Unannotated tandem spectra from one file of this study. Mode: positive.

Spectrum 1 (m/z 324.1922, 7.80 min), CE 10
peak_mz = 324.1921; 283.0243; 265.1186
I(rel) = 100; 1; 4

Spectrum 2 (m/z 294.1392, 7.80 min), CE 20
peak_mz = 294.1355; 289.0611; 288.8811; 271.0496; 270.8700; 269.9101; 265.9260; 258.1168; 253.0394; 251.8992; 250.0450; 248.0454; 247.9159; 241.9146; 233.8886; 225.0324; 223.9044; 223.1079; 208.0062; 207.0164; 191.1181; 149.0235; 120.9958; 120.0809; 100.1124; 94.0324; 77.0059; 76.0218
I(rel) = 23; 4; 9; 9; 7; 10; 9; 9; 5; 20; 5; 3; 4; 6; 3; 4; 8; 4; 5; 3; 6; 3; 3; 8; 4; 100; 62; 5

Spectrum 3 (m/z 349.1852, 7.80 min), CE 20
peak_mz = 349.1833; 333.7352; 332.0258; 331.1887; 325.9323; 305.1013; 303.0520; 260.9435; 242.9948; 234.9904; 196.7634; 195.7655; 178.2263; 173.0403; 168.0655; 135.0976; 119.0812; 51.0678
I(rel) = 100; 1; 1; 1; 3; 1; 4; 1; 2; 2; 1; 1; 2; 2; 2; 1; 1; 1

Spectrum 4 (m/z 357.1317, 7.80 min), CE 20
peak_mz = 357.1327; 339.1194; 268.1293; 211.1083; 181.0976; 178.2263; 163.0871; 147.0768
I(rel) = 9; 4; 5; 11; 100; 3; 11; 4

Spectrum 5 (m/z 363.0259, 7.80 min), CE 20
peak_mz = 321.0060; 309.1809; 302.9959; 299.1965; 298.9149; 269.7219; 260.0205; 257.0700; 255.0645; 241.0500; 240.9533; 239.0596; 239.0339; 223.0392; 222.0265; 221.0234; 216.0443; 206.9526; 204.0507; 194.8374; 150.1731; 144.1886; 132.1018; 70.9918; 68.9696
I(rel) = 12; 14; 12; 5; 4; 4; 8; 6; 4; 23; 5; 4; 43; 8; 4; 100; 3; 4; 5; 4; 2; 4; 5; 4; 4

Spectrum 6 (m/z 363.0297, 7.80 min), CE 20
peak_mz = 321.0072; 309.1810; 302.9964; 283.0722; 260.0209; 243.2042; 241.0505; 239.0343; 236.2223; 223.0398; 221.0238; 186.8054; 144.0744; 141.0280; 132.1025; 123.8346; 123.1173; 111.0808; 60.0297
I(rel) = 23; 8; 15; 5; 7; 3; 17; 48; 4; 12; 100; 3; 5; 4; 4; 5; 5; 5; 4

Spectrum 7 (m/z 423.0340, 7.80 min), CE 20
peak_mz = 423.0387; 400.0177; 382.0071; 339.9973; 324.0017; 322.0240; 321.9857; 320.0069; 305.9902; 304.0135; 301.9958; 296.0063; 293.9908; 291.9754; 288.0716; 287.0872; 284.0064; 280.0114; 277.9961; 265.9960; 262.0008; 251.8984; 247.1447; 247.1078; 247.0941; 241.9965; 223.9853; 136.0757
I(rel) = 4; 16; 19; 4; 10; 11; 4; 6; 4; 5; 22; 15; 35; 8; 16; 4; 7; 13; 20; 100; 29; 4; 4; 15; 14; 7; 8; 4

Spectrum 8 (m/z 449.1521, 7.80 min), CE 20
peak_mz = 449.1533; 412.1667; 348.8143; 313.7192; 273.1241; 273.0871; 273.0732; 242.9515; 190.9948; 170.1620; 129.0426; 91.0740; 89.0825; 63.0203; 62.0304
I(rel) = 100; 2; 2; 2; 2; 2; 4; 2; 2; 2; 2; 1; 2; 1; 1

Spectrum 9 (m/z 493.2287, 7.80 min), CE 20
peak_mz = 493.2308; 484.3932; 475.2187; 413.1134; 403.1234; 349.1387; 348.1554; 318.0512; 312.1558; 272.0030; 269.0808; 233.0697; 212.0671; 187.8089; 178.2283; 93.0633; 81.9578; 52.9798
I(rel) = 27; 4; 100; 19; 4; 8; 62; 27; 8; 4; 2; 5; 3; 4; 10; 5; 3; 3

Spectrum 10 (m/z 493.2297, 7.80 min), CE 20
peak_mz = 493.2296; 475.2194; 439.2280; 414.2058; 405.1824; 370.9697; 365.2897; 349.1392; 348.1559; 347.2106; 312.1560; 275.1516; 257.9814; 238.1427; 220.9900; 212.8803; 192.2112; 178.2271; 90.0443; 67.0404
I(rel) = 26; 100; 2; 4; 3; 2; 3; 8; 59; 2; 6; 2; 15; 3; 3; 3; 3; 9; 3; 2

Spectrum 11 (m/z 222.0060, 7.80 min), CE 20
peak_mz = 222.0064; 217.0009; 213.0060; 212.9696; 199.0279; 198.9902; 196.9746; 180.9798; 170.9954; 140.9847
I(rel) = 6; 11; 3; 3; 4; 100; 2; 2; 7; 2

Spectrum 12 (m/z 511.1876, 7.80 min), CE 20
peak_mz = 511.1895; 465.1840; 433.1985; 398.1050; 390.1701; 358.1970; 352.0997; 316.0467; 276.8523; 249.0415; 243.1710; 241.0310; 215.8490; 159.0691; 145.0650; 141.0958; 110.8737; 77.0103
I(rel) = 100; 6; 3; 4; 3; 5; 100; 4; 3; 5; 20; 9; 3; 2; 3; 3; 3; 2

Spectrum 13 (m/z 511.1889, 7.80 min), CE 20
peak_mz = 511.1891; 465.1833; 390.1703; 352.0999; 293.0147; 289.8592; 285.0418; 268.7723; 243.1708; 229.9260; 210.1846; 158.1397; 136.0241; 114.0660; 108.8944
I(rel) = 97; 5; 6; 100; 5; 5; 4; 3; 23; 4; 4; 4; 3; 5; 3

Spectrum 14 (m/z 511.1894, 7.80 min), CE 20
peak_mz = 511.1895; 468.2180; 465.1823; 444.1890; 419.4267; 400.8775; 352.0996; 329.7404; 326.0892; 289.1764; 274.9370; 249.0415; 243.1708; 224.8244; 198.8758; 193.2214; 163.8188; 85.0039; 72.0807; 53.0188
I(rel) = 98; 4; 5; 4; 4; 4; 100; 4; 3; 7; 4; 4; 17; 4; 3; 4; 4; 3; 4; 4

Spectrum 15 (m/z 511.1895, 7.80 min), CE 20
peak_mz = 511.1894; 493.1780; 465.1852; 461.8102; 447.1544; 389.8956; 376.3188; 353.0300; 352.1250; 352.0997; 346.0886; 335.0621; 325.0710; 267.8055; 263.0708; 251.0419; 243.1704; 241.0310; 181.8958; 178.2254; 137.9040; 116.8806; 114.0662; 100.9251; 77.0643; 72.0939; 72.0806
I(rel) = 90; 4; 4; 4; 4; 3; 4; 4; 5; 100; 5; 4; 11; 4; 4; 4; 24; 7; 4; 11; 3; 4; 6; 2; 4; 2; 4

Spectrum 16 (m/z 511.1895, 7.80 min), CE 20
peak_mz = 511.1896; 465.1829; 415.2448; 402.4420; 352.0997; 289.1761; 262.7520; 243.1706; 241.0312; 190.0901; 176.8822; 161.8933; 73.0575; 64.0110
I(rel) = 77; 3; 2; 2; 100; 4; 2; 21; 8; 2; 2; 2; 2; 2

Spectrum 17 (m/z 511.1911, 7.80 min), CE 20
peak_mz = 511.1902; 471.6520; 453.1403; 371.7783; 364.7416; 352.1004; 325.0720; 243.1711; 220.1679; 215.8335; 164.8652; 160.1854; 126.0150; 68.9459
I(rel) = 86; 6; 6; 5; 5; 100; 7; 16; 3; 5; 6; 5; 5; 5

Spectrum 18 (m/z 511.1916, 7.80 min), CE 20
peak_mz = 511.1894; 465.1836; 390.1693; 352.0999; 324.2209; 310.0889; 289.1763; 261.2011; 243.1705; 241.0317; 235.8069; 193.1431; 189.8970; 166.0865; 150.1223; 100.0039; 99.8789; 72.0809; 60.0882
I(rel) = 88; 5; 4; 100; 3; 3; 3; 3; 18; 6; 3; 3; 3; 3; 3; 3; 2; 4; 3

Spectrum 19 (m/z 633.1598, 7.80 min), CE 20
peak_mz = 615.2644; 512.1406; 497.4207; 435.7280; 420.4152; 343.0959; 336.1083; 327.3006; 142.0974; 117.0957; 60.9383; 54.9607
I(rel) = 4; 100; 5; 4; 2; 7; 15; 4; 4; 3; 2; 5

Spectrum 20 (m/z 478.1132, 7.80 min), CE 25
peak_mz = 478.1123; 460.1024; 442.0903; 439.1593; 397.9974; 334.0368; 309.9668; 302.1384; 302.1015; 302.0520; 301.0553; 299.0394; 291.9556; 257.0952; 247.9468; 244.8497; 241.0643; 219.1885; 169.8568; 149.0594; 131.0638; 125.0233; 114.0660; 107.0492; 100.0996; 99.0916; 97.0282; 56.0493
I(rel) = 14; 5; 4; 3; 8; 4; 3; 4; 4; 4; 9; 16; 4; 19; 3; 3; 4; 3; 3; 10; 100; 10; 3; 3; 19; 5; 3; 3

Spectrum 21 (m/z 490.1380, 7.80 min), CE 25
peak_mz = 392.7688; 389.3509; 364.9150; 361.1839; 360.1808; 304.9375; 297.2892; 231.2499; 231.1019; 196.1354; 193.0858; 161.0596; 145.1077; 114.0664; 77.9176
I(rel) = 3; 3; 3; 7; 7; 6; 3; 3; 3; 3; 100; 34; 3; 4; 3

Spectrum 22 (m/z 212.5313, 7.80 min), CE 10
peak_mz = 209.0682; 208.9968; 201.0596; 200.0627; 195.1225; 195.1014; 195.0652; 190.9860; 190.0023; 189.0636; 189.0413; 189.0240; 189.0070; 185.1031; 180.0585; 180.0357; 177.0542; 172.9753; 171.9760; 170.9959; 170.9815; 152.0419; 151.0386; 147.9892; 143.9964; 129.9787; 125.9857; 83.0208
I(rel) = 28; 9; 7; 21; 59; 7; 14; 29; 9; 7; 78; 15; 16; 25; 7; 11; 10; 7; 9; 9; 8; 9; 100; 26; 22; 26; 24; 21

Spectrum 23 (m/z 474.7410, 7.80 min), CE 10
peak_mz = 474.7411; 466.2398; 465.7359; 443.7899; 415.0175; 410.0244; 390.2164; 365.9311; 331.1630; 314.0161; 313.1515; 303.1677
I(rel) = 100; 6; 18; 6; 6; 6; 6; 5; 7; 5; 9; 8

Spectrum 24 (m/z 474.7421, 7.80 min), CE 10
peak_mz = 474.7418; 466.2358; 465.7369; 444.2454; 438.9843; 431.2239; 429.0135; 402.7146; 393.7085; 344.6710; 331.1613; 313.1503; 293.3630; 284.9951; 273.0698; 232.0928; 168.1028; 125.1053; 73.9013; 69.9978
I(rel) = 100; 5; 12; 5; 2; 2; 2; 5; 2; 2; 8; 7; 2; 1; 2; 4; 2; 1; 2; 1

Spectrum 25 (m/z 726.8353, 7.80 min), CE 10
peak_mz = 726.8350; 721.9568; 604.5167; 542.1497; 518.0457; 512.6940; 445.2182; 397.8569; 396.1968; 326.0387; 321.0264; 251.9715; 190.8502; 145.0375; 140.0516; 70.0971; 56.8941; 53.9929
I(rel) = 100; 3; 4; 4; 4; 4; 2; 4; 4; 4; 4; 3; 4; 2; 4; 3; 4; 4

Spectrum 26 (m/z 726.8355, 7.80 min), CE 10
peak_mz = 726.8345; 675.9044; 593.4572; 587.9670; 580.9657; 513.2163; 503.2188; 473.4215; 434.2683; 407.1651; 380.0960; 373.0539; 359.2646; 326.0395
I(rel) = 100; 7; 6; 6; 7; 6; 6; 3; 6; 6; 4; 4; 7; 14

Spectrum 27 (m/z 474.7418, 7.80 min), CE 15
peak_mz = 474.7414; 466.2373; 465.7367; 447.0249; 446.0269; 444.2458; 429.0142; 428.0170; 426.2371; 415.0145; 403.2149; 402.7149; 394.2108; 393.7094; 390.2102; 387.0198; 359.1994; 359.0377; 331.1619; 314.1535; 313.1511; 303.1663; 285.1559; 262.1513; 232.0931; 214.0834; 187.1080; 145.0610
I(rel) = 100; 23; 46; 11; 8; 11; 64; 37; 9; 13; 7; 23; 10; 23; 13; 13; 7; 7; 32; 6; 54; 15; 14; 12; 34; 10; 7; 15

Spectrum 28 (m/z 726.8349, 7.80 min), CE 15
peak_mz = 726.8342; 645.2282; 620.1393; 484.1154; 429.0897; 345.1415; 326.0382; 313.9234; 275.9535; 252.1570; 246.2645; 233.1070; 221.9996; 167.9065; 126.1126; 61.9386; 56.0313; 55.0612; 52.0125
I(rel) = 100; 5; 9; 7; 9; 16; 13; 7; 3; 7; 7; 7; 6; 6; 8; 6; 4; 6; 4

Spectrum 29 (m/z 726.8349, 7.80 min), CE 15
peak_mz = 726.8344; 676.0834; 554.7687; 546.0240; 527.5330; 501.8092; 488.7192; 407.8469; 400.8331; 383.1934; 345.1405; 326.0381; 300.2087; 209.1604; 137.1080; 91.8998; 55.0219
I(rel) = 100; 4; 6; 4; 4; 4; 4; 5; 4; 6; 19; 6; 4; 2; 5; 3; 2

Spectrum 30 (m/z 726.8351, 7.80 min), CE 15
peak_mz = 726.8352; 589.2882; 576.3152; 554.7681; 542.2498; 479.2235; 444.2261; 429.0896; 427.0477; 408.8592; 371.6637; 346.1430; 345.1411; 335.4170; 332.9796; 299.2395; 286.3033; 167.1790; 64.8935; 57.0063
I(rel) = 100; 5; 5; 5; 4; 5; 5; 7; 5; 5; 4; 5; 16; 5; 5; 4; 3; 3; 4; 3

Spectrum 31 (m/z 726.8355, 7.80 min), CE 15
peak_mz = 726.8349; 720.1497; 702.4423; 561.0392; 554.7742; 496.0948; 429.0897; 421.2269; 409.1522; 398.8519; 345.1411; 326.0381; 284.8009; 274.0941; 251.8299; 242.8099; 203.9518; 193.1555; 191.8100; 178.2254; 100.0904; 66.0617
I(rel) = 100; 5; 5; 6; 8; 5; 7; 5; 5; 4; 15; 17; 7; 7; 3; 5; 5; 3; 6; 18; 3; 4

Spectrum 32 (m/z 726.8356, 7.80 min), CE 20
peak_mz = 726.8339; 674.9806; 643.2322; 605.8630; 555.2685; 554.7676; 515.2076; 458.7394; 440.2139; 383.1937; 346.1453; 345.1414; 327.1302; 326.0381; 317.1464; 300.1203; 286.1401; 278.7184; 258.1083; 220.8686; 201.0872; 184.9773; 183.1257; 173.0927; 103.1178; 72.1056; 70.9552; 64.9922
I(rel) = 100; 6; 5; 5; 14; 30; 8; 7; 8; 18; 8; 84; 18; 13; 12; 12; 23; 6; 11; 5; 12; 6; 6; 11; 6; 3; 3; 3

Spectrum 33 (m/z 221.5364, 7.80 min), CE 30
peak_mz = 217.0008; 216.9792; 204.0653; 201.9769; 198.9895; 198.9687; 190.9860; 183.9661; 181.0718; 176.1067; 176.0703; 175.0275; 170.9948; 157.9656; 151.0385; 149.9956; 147.0800; 140.9840; 135.0072; 134.9959; 132.9690; 131.9737; 119.0849; 116.9853; 98.9746; 89.9629; 84.9590; 56.9639
I(rel) = 16; 33; 13; 27; 31; 44; 17; 37; 69; 15; 14; 17; 14; 28; 100; 21; 12; 18; 15; 24; 18; 11; 12; 31; 25; 11; 15; 21

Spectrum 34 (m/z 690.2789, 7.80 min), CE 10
peak_mz = 690.2770; 685.4961; 502.8936; 494.8559; 494.5071; 370.7421; 355.9576; 337.6534; 337.4073; 317.2598; 298.1345; 249.9500; 200.9878; 191.7722; 108.1239; 86.9314; 50.9150
I(rel) = 100; 5; 5; 5; 5; 3; 5; 5; 5; 5; 5; 3; 3; 5; 5; 5; 3

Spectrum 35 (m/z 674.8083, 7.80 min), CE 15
peak_mz = 664.6472; 590.1968; 586.3746; 495.5461; 402.9374; 287.1437; 286.1402; 206.0368; 171.0766; 163.8597; 157.1266; 116.0705; 113.1020
I(rel) = 2; 2; 2; 2; 2; 15; 100; 2; 4; 2; 2; 7; 2

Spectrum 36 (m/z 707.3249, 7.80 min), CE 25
peak_mz = 600.2746; 491.7511; 477.7536; 442.2170; 432.1915; 431.1881; 415.1650; 414.1613; 357.1821; 357.1399; 356.1558; 343.1840; 300.1189; 270.1441; 242.1494; 242.1128; 191.0659; 190.0815; 188.1023; 173.0550; 172.0710; 171.0757; 156.0284; 143.0806; 87.0546; 86.0958; 86.0593; 72.0801
I(rel) = 10; 8; 8; 12; 9; 72; 7; 43; 12; 11; 30; 23; 15; 44; 53; 30; 7; 100; 10; 56; 12; 76; 27; 10; 37; 89; 31; 65

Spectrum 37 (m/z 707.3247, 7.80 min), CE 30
peak_mz = 600.2733; 432.1915; 431.1881; 415.1656; 414.1610; 370.2086; 356.1558; 343.1847; 300.1185; 270.1445; 244.0921; 242.1492; 242.1128; 214.1180; 190.0815; 188.1024; 173.0549; 172.0790; 171.0757; 156.0284; 143.0807; 129.1014; 110.0228; 87.0545; 86.0956; 86.0593; 84.0798; 72.0800
I(rel) = 8; 7; 32; 6; 26; 13; 20; 7; 23; 37; 7; 36; 35; 7; 43; 20; 39; 7; 100; 26; 17; 14; 8; 29; 67; 43; 6; 57

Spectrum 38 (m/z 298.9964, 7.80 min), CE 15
peak_mz = 298.9967; 281.1505; 281.1007; 281.0451; 281.0108; 275.9919; 275.8792; 275.2322; 270.9358; 257.9819; 257.0339; 256.9964; 256.9744; 256.9087; 255.9900; 253.1948; 238.9639; 238.8976; 230.0701; 229.0274; 212.9845; 211.0160; 200.0008; 186.0213; 171.0319; 168.9945; 132.9693; 61.0396
I(rel) = 34; 8; 16; 14; 6; 13; 13; 6; 8; 9; 8; 8; 100; 34; 19; 12; 17; 6; 6; 12; 20; 6; 7; 6; 9; 15; 6; 11

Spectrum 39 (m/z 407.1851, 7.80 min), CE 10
peak_mz = 407.1847; 278.1134; 231.1050
I(rel) = 100; 1; 1

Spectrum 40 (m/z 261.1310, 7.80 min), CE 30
peak_mz = 261.1309
I(rel) = 100

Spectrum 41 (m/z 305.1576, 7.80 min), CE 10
peak_mz = 305.1575; 129.0549
I(rel) = 100; 1

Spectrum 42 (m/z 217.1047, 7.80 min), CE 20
peak_mz = 217.1049
I(rel) = 100

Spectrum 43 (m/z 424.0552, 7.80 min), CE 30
peak_mz = 359.0281; 341.0174; 331.0331; 323.0068; 314.0256; 313.0223; 303.0375; 295.0117; 286.0305; 285.0273; 277.0011; 267.0167; 261.0272; 253.0009; 251.0065; 243.0165; 232.9957; 225.0058; 214.9851; 205.0007; 190.9850; 186.9900; 177.0055; 162.9898; 158.9948; 151.0374; 144.9792; 126.9684
I(rel) = 7; 38; 29; 10; 7; 96; 11; 18; 6; 100; 10; 25; 45; 5; 12; 74; 21; 7; 9; 23; 8; 32; 13; 34; 16; 21; 18; 5

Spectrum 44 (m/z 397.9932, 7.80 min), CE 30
peak_mz = 311.9921; 300.9996; 299.9919; 293.9813; 292.9735; 289.9865; 282.9893; 281.9812; 276.9786; 268.0020; 264.9780; 263.9707; 258.0279; 249.9912; 223.9756; 222.9678; 221.0777; 161.9595; 152.0407; 151.0374
I(rel) = 6; 2; 8; 3; 2; 3; 3; 7; 5; 5; 8; 50; 2; 6; 2; 3; 3; 4; 4; 100

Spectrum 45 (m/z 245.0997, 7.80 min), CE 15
peak_mz = 245.0998
I(rel) = 100

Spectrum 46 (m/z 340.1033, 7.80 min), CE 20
peak_mz = 340.1032; 164.0709
I(rel) = 8; 100

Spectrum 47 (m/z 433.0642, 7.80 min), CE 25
peak_mz = 229.0295; 228.0260; 184.0360
I(rel) = 6; 100; 3

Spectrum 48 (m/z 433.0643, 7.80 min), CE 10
peak_mz = 433.0642; 229.0294; 228.0260
I(rel) = 10; 6; 100

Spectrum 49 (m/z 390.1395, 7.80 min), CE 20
peak_mz = 390.1392; 326.1397; 215.1108; 215.0840; 214.1072; 214.0474; 196.0966; 149.0231
I(rel) = 34; 3; 7; 2; 100; 4; 3; 4

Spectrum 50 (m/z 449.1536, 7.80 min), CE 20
peak_mz = 449.1530; 369.0860; 282.1186; 273.0733; 245.1324; 244.1290; 227.1213; 226.1183
I(rel) = 100; 3; 1; 1; 1; 1; 1; 1

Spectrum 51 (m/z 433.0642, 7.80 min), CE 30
peak_mz = 229.0295; 228.0260; 184.0361; 114.0652; 85.0274
I(rel) = 6; 100; 6; 2; 3

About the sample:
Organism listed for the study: Homo sapiens
Data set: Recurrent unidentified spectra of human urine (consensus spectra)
